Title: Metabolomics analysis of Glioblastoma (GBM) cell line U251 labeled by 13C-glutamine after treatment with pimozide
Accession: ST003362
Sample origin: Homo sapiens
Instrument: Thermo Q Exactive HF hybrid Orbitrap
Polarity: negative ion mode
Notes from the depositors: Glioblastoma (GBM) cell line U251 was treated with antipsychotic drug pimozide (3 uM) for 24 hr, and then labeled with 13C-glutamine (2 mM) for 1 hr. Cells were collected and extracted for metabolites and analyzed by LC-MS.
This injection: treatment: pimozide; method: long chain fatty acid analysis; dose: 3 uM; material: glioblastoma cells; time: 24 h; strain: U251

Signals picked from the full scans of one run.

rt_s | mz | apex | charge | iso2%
1156 | 792.580 | 2.1e5 | - | -
1160 | 582.511 | 1.2e5 | 1 | 25
1160 | 596.527 | 7.4e4 | 1 | 29
1162 | 453.396 | 6.4e4 | 1 | -
1165 | 446.968 | 1.2e5 | 1 | -
1165 | 413.364 | 8.2e4 | 1 | -
1165 | 774.548 | 1.5e5 | 1 | -
1165 | 313.079 | 1.5e5 | 1 | -
1165 | 750.539 | 5.7e4 | - | -
1166 | 239.060 | 8.7e4 | 1 | -
1166 | 729.180 | 1.1e5 | 1 | 54
1167 | 766.542 | 1.0e5 | 1 | -
1167 | 330.980 | 8.8e4 | - | -
1168 | 537.489 | 7.7e4 | 1 | -
1168 | 790.542 | 3.3e5 | 1 | -
1170 | 393.374 | 2.8e5 | 1 | 7
1170 | 446.969 | 1.4e5 | 1 | -
1173 | 330.980 | 8.3e4 | - | -
1173 | 692.326 | 1.3e5 | 1 | -
1173 | 580.515 | 1.2e5 | 1 | -
1174 | 650.499 | 6.9e4 | 1 | -
1174 | 579.511 | 3.1e5 | - | -
1174 | 678.311 | 9.5e4 | 1 | -
1174 | 626.538 | 7.4e4 | 1 | -
1174 | 716.526 | 2.5e5 | 1 | 13
1179 | 792.558 | 2.3e5 | 1 | 17
1183 | 196.025 | 3.1e5 | - | -
1183 | 682.284 | 1.4e5 | 1 | -
1183 | 267.008 | 7.2e4 | - | -
1183 | 474.285 | 6.2e4 | - | -
1183 | 658.238 | 5.6e4 | 1 | 42
1183 | 201.957 | 8.4e4 | - | -
1183 | 571.497 | 2.6e5 | 1 | 36
1184 | 598.514 | 2.8e5 | 1 | 9
1184 | 774.546 | 2.0e5 | 1 | -
1184 | 631.523 | 6.2e4 | 1 | -
1185 | 649.514 | 1.2e5 | 1 | 11
1186 | 578.527 | 1.8e5 | 1 | -
1186 | 636.277 | 1.7e5 | - | -
1186 | 790.599 | 1.6e5 | 1 | -
1189 | 381.374 | 1.2e5 | 1 | -
1193 | 776.563 | 2.4e5 | - | -
1194 | 777.567 | 1.2e5 | - | -
1196 | 700.531 | 6.2e4 | 1 | -
1197 | 409.406 | 1.1e5 | 1 | -
1202 | 353.005 | 6.5e4 | - | -
1202 | 288.992 | 6.4e4 | - | -
1202 | 287.014 | 5.5e4 | - | -
1202 | 423.008 | 1.0e5 | - | -
1202 | 305.004 | 6.6e4 | - | -
1204 | 228.991 | 7.5e4 | - | -
1207 | 481.427 | 7.9e4 | 1 | -
1211 | 395.390 | 2.9e5 | 1 | -
1211 | 720.358 | 2.1e5 | 1 | 13
1211 | 706.342 | 1.4e5 | 1 | 12
1214 | 519.028 | 5.9e4 | - | -
1215 | 469.032 | 7.4e4 | - | -
1216 | 423.421 | 6.0e4 | - | -
1217 | 610.543 | 1.2e5 | 1 | -
1217 | 624.559 | 7.9e4 | 1 | -
1219 | 307.002 | 1.0e5 | - | -
1219 | 303.008 | 7.7e4 | - | -
1219 | 186.999 | 5.6e4 | - | -
1220 | 259.001 | 2.7e5 | - | -
1220 | 291.008 | 2.6e5 | - | -
1220 | 273.017 | 1.9e5 | - | -
1220 | 337.030 | 1.1e5 | - | -
1220 | 333.018 | 9.1e4 | - | -
1220 | 286.996 | 8.5e4 | - | -
1220 | 336.992 | 7.4e4 | - | -
1220 | 383.017 | 7.1e4 | - | -
1220 | 401.005 | 7.1e4 | - | -
1220 | 419.037 | 6.5e4 | - | -
1220 | 335.015 | 6.2e4 | - | -
1220 | 192.990 | 6.4e4 | - | -
1220 | 223.020 | 1.2e5 | - | -
1221 | 776.564 | 7.3e4 | - | -
1221 | 794.573 | 7.0e4 | 1 | -
1221 | 750.548 | 5.9e4 | - | -
1221 | 473.283 | 2.7e5 | 1 | -
1221 | 713.291 | 2.3e5 | 1 | 10
1221 | 686.272 | 2.2e5 | 1 | 42
1221 | 752.563 | 2.0e5 | 1 | 14
1221 | 215.093 | 1.4e5 | - | -
1221 | 696.301 | 1.3e5 | 1 | -
1221 | 186.114 | 1.2e5 | - | -
1221 | 293.176 | 8.4e4 | 1 | -
1221 | 325.184 | 7.7e4 | - | -
1221 | 257.103 | 7.3e4 | - | -
1221 | 744.557 | 2.0e5 | 1 | 14
1221 | 710.317 | 2.0e5 | 1 | -
1221 | 255.233 | 1.6e5 | 1 | -
1221 | 283.265 | 1.3e5 | - | -
1221 | 245.103 | 7.6e4 | - | -
1221 | 255.088 | 6.0e4 | - | -
1221 | 474.363 | 1.1e5 | 1 | -
1221 | 273.134 | 7.7e4 | - | -
1221 | 201.077 | 7.4e4 | - | -
1221 | 273.098 | 6.2e4 | - | -
1221 | 231.088 | 6.0e4 | - | -
1222 | 196.026 | 3.1e5 | - | -
1222 | 255.026 | 9.9e4 | - | -
1222 | 301.012 | 8.9e4 | - | -
1222 | 259.119 | 7.8e4 | - | -
1222 | 236.998 | 6.1e4 | - | -
1222 | 213.016 | 7.0e4 | - | -
1222 | 207.006 | 6.6e4 | - | -
1222 | 209.005 | 1.8e5 | - | -
1222 | 305.024 | 1.3e5 | - | -
1222 | 224.998 | 8.4e4 | - | -
1222 | 321.018 | 7.7e4 | - | -
1222 | 191.014 | 6.7e4 | - | -
1222 | 355.022 | 1.6e5 | - | -
1222 | 201.958 | 1.2e5 | 1 | -
1222 | 269.005 | 8.5e4 | - | -
1222 | 287.033 | 6.9e4 | - | -
1222 | 319.038 | 6.8e4 | - | -
1222 | 433.015 | 6.0e4 | - | -
1222 | 239.014 | 6.0e4 | - | -
1222 | 254.990 | 5.7e4 | - | -
1222 | 233.005 | 5.5e4 | - | -
1222 | 241.011 | 2.2e5 | - | -
1222 | 226.995 | 2.0e5 | - | -
1222 | 373.012 | 1.6e5 | - | -
1222 | 351.009 | 9.6e4 | - | -
1222 | 200.999 | 6.3e4 | - | -
1222 | 299.015 | 6.1e4 | - | -
1222 | 387.029 | 9.6e4 | - | -
1222 | 238.995 | 6.3e4 | - | -
1222 | 369.039 | 6.2e4 | - | -
1222 | 319.002 | 9.7e4 | - | -
1223 | 257.005 | 9.1e4 | - | -
1223 | 281.005 | 7.0e4 | - | -
1223 | 274.996 | 8.6e4 | - | -
1223 | 317.006 | 7.0e4 | - | -
1223 | 276.992 | 1.7e5 | - | -
1223 | 253.011 | 5.6e4 | - | -
1223 | 194.989 | 1.1e5 | - | -
1223 | 308.999 | 2.0e5 | - | -
1223 | 323.014 | 1.9e5 | - | -
1223 | 664.310 | 1.5e5 | 1 | -
1223 | 358.995 | 1.1e5 | - | -
1223 | 218.989 | 9.8e4 | - | -
1223 | 455.015 | 8.7e4 | - | -
1223 | 250.995 | 8.0e4 | - | -
1223 | 271.002 | 7.7e4 | - | -
1223 | 284.999 | 7.6e4 | - | -
1223 | 332.999 | 6.5e4 | - | -
1223 | 279.008 | 6.2e4 | - | -
1223 | 315.008 | 5.9e4 | - | -
1223 | 341.005 | 1.9e5 | - | -
1223 | 391.001 | 1.2e5 | - | -
1223 | 405.019 | 1.1e5 | 1 | -
1223 | 247.001 | 1.0e5 | - | -
1223 | 339.009 | 9.7e4 | - | -
1223 | 244.986 | 9.4e4 | - | -
1223 | 289.011 | 9.2e4 | - | -
1223 | 326.989 | 9.1e4 | - | -
1223 | 180.990 | 8.9e4 | - | -
1223 | 487.021 | 7.9e4 | - | -
1223 | 283.002 | 7.8e4 | - | -
1223 | 368.998 | 7.7e4 | - | -
1223 | 245.003 | 7.1e4 | - | -
1223 | 298.996 | 6.6e4 | - | -
1223 | 262.994 | 6.5e4 | - | -
1223 | 248.998 | 6.2e4 | - | -
1223 | 440.996 | 6.0e4 | - | -
1223 | 331.002 | 5.8e4 | - | -
1224 | 264.992 | 9.5e4 | - | -
1224 | 320.998 | 7.9e4 | - | -
1224 | 451.042 | 5.6e4 | - | -
1224 | 268.986 | 6.6e4 | - | -
1224 | 206.989 | 5.9e4 | - | -
1225 | 437.026 | 9.3e4 | - | -
1225 | 356.998 | 7.3e4 | - | -
1225 | 324.993 | 5.7e4 | - | -
1225 | 223.001 | 8.0e4 | - | -
1225 | 300.992 | 7.4e4 | - | -
1227 | 505.009 | 6.2e4 | - | -
1227 | 649.508 | 5.6e4 | - | -
1227 | 677.547 | 1.8e5 | 1 | -
1227 | 600.533 | 7.5e4 | - | -
1227 | 601.528 | 7.4e4 | - | -
1227 | 626.548 | 3.3e5 | 1 | -
1227 | 607.562 | 2.1e5 | - | -
1227 | 681.488 | 8.4e4 | 1 | -
1228 | 599.529 | 1.9e5 | - | -
1228 | 723.501 | 7.7e4 | 1 | -
1228 | 653.586 | 6.0e4 | 1 | -
1230 | 313.078 | 5.8e4 | 1 | -
1230 | 239.060 | 2.3e5 | - | -
1231 | 253.083 | 6.0e4 | - | -
1233 | 296.999 | 7.6e4 | - | -
1233 | 778.579 | 8.0e4 | 1 | -
1233 | 473.003 | 6.1e4 | - | -
1237 | 277.181 | 1.1e5 | - | -
1238 | 585.330 | 7.3e4 | 1 | 27
1240 | 651.522 | 8.2e4 | 1 | 21
1240 | 637.507 | 7.2e4 | 1 | 24
1246 | 748.390 | 8.8e4 | 1 | -
1246 | 734.373 | 6.2e4 | - | -
1246 | 549.525 | 6.7e4 | 1 | -
1247 | 793.504 | 5.7e4 | 1 | -
1253 | 423.421 | 1.4e5 | 1 | -
1256 | 196.026 | 1.4e5 | - | -
1256 | 738.348 | 1.6e5 | 1 | 11
1256 | 743.488 | 1.3e5 | 1 | -
1256 | 325.185 | 6.8e4 | 1 | -
1256 | 741.322 | 2.7e5 | 1 | 12
1256 | 714.304 | 1.0e5 | 1 | 45
1256 | 795.521 | 1.0e5 | 1 | 14
1256 | 769.505 | 8.4e4 | 1 | -
1256 | 724.333 | 7.6e4 | 1 | -
1256 | 745.501 | 7.3e4 | 1 | -
1259 | 692.343 | 6.1e4 | 1 | -
1305 | 738.348 | 7.5e4 | - | -
1308 | 255.233 | 9.0e4 | 1 | -
1308 | 283.265 | 6.0e4 | - | -
